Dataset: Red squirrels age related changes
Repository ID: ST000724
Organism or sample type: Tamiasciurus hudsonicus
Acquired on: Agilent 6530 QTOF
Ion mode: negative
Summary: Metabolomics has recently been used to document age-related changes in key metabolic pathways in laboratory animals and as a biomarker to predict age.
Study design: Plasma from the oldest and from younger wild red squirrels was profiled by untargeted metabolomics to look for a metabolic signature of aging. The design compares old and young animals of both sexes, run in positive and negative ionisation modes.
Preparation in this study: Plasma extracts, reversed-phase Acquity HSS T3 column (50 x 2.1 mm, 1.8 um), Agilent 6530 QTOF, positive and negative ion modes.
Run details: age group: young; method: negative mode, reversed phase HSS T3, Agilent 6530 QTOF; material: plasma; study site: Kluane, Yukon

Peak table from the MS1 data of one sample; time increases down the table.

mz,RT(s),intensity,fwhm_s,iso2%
160.842,29,9.7e3,3,-
164.836,29,2.4e3,4,-
166.924,29,2.3e3,4,-
164.927,30,7.2e3,4,-
148.950,30,7.0e3,4,-
278.908,30,9.2e3,3,41
150.947,30,3.4e3,4,-
294.886,30,3.3e3,3,-
506.873,30,2.7e3,2,-
376.914,30,2.2e3,3,-
410.866,30,1.9e3,2,-
262.931,31,1.1e4,3,-
532.875,31,8.7e3,2,36
434.872,31,7.4e3,3,-
386.939,31,7.2e3,3,50
114.989,31,7.0e3,4,-
264.928,31,6.9e3,3,-
548.854,31,6.0e3,2,25
392.891,31,5.9e3,3,56
516.898,31,5.4e3,3,-
130.966,31,4.0e3,4,-
518.897,31,3.8e3,3,-
263.932,31,3.4e3,3,-
322.942,31,2.9e3,3,43
616.842,31,2.5e3,3,-
662.834,31,1.9e3,3,-
178.951,31,1.6e3,3,-
486.881,31,7.8e3,2,17
470.904,31,7.6e3,3,-
372.901,31,5.9e3,2,-
600.863,31,3.6e3,2,-
215.868,31,3.2e3,3,-
502.860,31,2.9e3,3,-
460.878,31,2.3e3,5,-
492.898,32,1.1e4,2,-
440.888,32,6.4e3,2,-
340.944,32,4.9e3,2,-
554.869,32,4.4e3,3,-
352.912,32,3.3e3,4,-
216.936,32,2.9e3,1,-
364.940,32,9.2e3,2,-
630.878,32,2.1e3,3,-
698.864,32,2.0e3,3,-
530.868,32,1.6e3,2,-
634.891,33,1.1e4,2,-
786.845,33,1.1e4,2,-
702.878,33,8.6e3,2,-
854.831,33,8.1e3,2,-
990.805,33,4.2e3,2,-
880.839,33,2.4e3,2,-
982.990,33,2.3e3,4,-
417.048,33,2.3e3,2,-
598.854,33,1.8e3,2,-
403.033,33,1.8e3,2,-
281.073,33,1.7e3,4,-
536.886,33,1.2e4,2,-
468.897,33,9.6e3,2,-
400.910,33,6.6e3,2,-
332.922,33,6.2e3,2,-
590.904,33,3.7e3,3,-
349.061,33,2.3e3,2,-
264.934,34,3.4e3,2,-
356.846,35,1.2e4,2,-
290.856,35,9.1e3,3,-
472.763,35,7.7e3,2,-
414.805,35,6.6e3,2,-
482.793,35,6.5e3,2,-
598.707,35,6.0e3,3,-
480.796,35,5.1e3,2,-
358.846,35,4.0e3,2,-
199.069,35,2.4e3,5,-
336.788,35,9.6e3,3,-
344.820,35,9.0e3,3,-
208.845,35,8.6e3,3,-
160.915,35,7.0e3,3,-
580.650,35,6.1e3,3,-
212.839,35,5.9e3,3,-
570.621,35,5.6e3,3,-
348.815,35,5.5e3,3,-
454.704,35,5.5e3,3,-
96.923,35,4.7e3,3,-
520.693,35,4.6e3,3,-
162.912,35,4.3e3,3,-
522.691,35,4.3e3,3,-
512.662,35,4.2e3,3,-
402.779,35,3.4e3,3,-
816.477,35,2.8e3,3,-
392.751,35,2.5e3,3,-
210.842,36,1.2e4,3,-
154.062,36,1.0e4,3,-
326.759,36,7.1e3,3,-
338.786,36,6.6e3,3,-
334.791,36,6.3e3,3,-
272.795,36,6.2e3,3,-
328.756,36,6.0e3,3,-
394.747,36,4.6e3,3,-
572.618,36,4.5e3,3,-
324.762,36,3.8e3,3,-
396.745,36,3.6e3,3,-
172.023,36,3.4e3,3,-
